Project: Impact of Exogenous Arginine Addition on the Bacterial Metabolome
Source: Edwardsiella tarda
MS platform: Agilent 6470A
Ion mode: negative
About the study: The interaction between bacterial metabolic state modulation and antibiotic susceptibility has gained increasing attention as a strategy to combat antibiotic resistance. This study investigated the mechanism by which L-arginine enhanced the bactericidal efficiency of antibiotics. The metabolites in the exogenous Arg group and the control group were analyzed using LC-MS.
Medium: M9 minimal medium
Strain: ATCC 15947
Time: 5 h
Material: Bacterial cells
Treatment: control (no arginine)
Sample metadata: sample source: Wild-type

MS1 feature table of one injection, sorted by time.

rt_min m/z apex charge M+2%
6.97 435.215 2.4e7 1 -
6.98 285.126 3.5e7 1 2
7.01 194.082 3.7e7 1 -
7.06 437.231 3.7e7 1 4
7.08 248.960 2.2e7 - -
7.08 174.955 1.8e7 - -
7.08 180.972 1.5e7 - -
7.10 453.226 9.6e6 1 -
7.21 269.131 7.8e6 1 -
7.25 463.284 1.6e8 1 5
7.25 266.103 1.1e7 1 -
7.26 531.270 2.2e7 1 5
7.26 295.264 6.0e6 1 -
7.31 233.154 1.0e7 1 -
7.32 112.984 7.4e7 - -
7.43 396.216 4.6e7 1 3
7.43 464.202 9.1e6 1 3
7.47 112.985 7.2e7 - -
7.53 316.948 1.7e7 - -
7.53 384.935 8.7e6 - -
7.53 242.943 5.9e6 - -
7.58 112.985 6.9e7 - -
7.58 484.233 4.2e7 1 4
7.61 396.216 5.9e7 1 3
7.61 464.203 1.0e7 1 3
7.65 440.241 6.0e6 1 -
7.67 221.154 6.7e6 1 -
7.69 422.231 2.7e8 1 4
7.69 490.219 4.6e7 1 4
7.69 225.186 2.1e7 1 1
7.69 558.206 1.2e7 1 5
7.69 626.193 6.4e6 1 5
7.78 112.984 6.8e7 - -
7.81 271.228 5.9e6 1 -
7.83 453.226 1.7e7 1 3
7.83 410.231 6.0e6 1 -
7.85 367.189 1.8e7 1 3
7.87 422.231 3.6e8 1 4
7.87 490.219 5.1e7 1 4
7.87 558.206 1.3e7 1 5
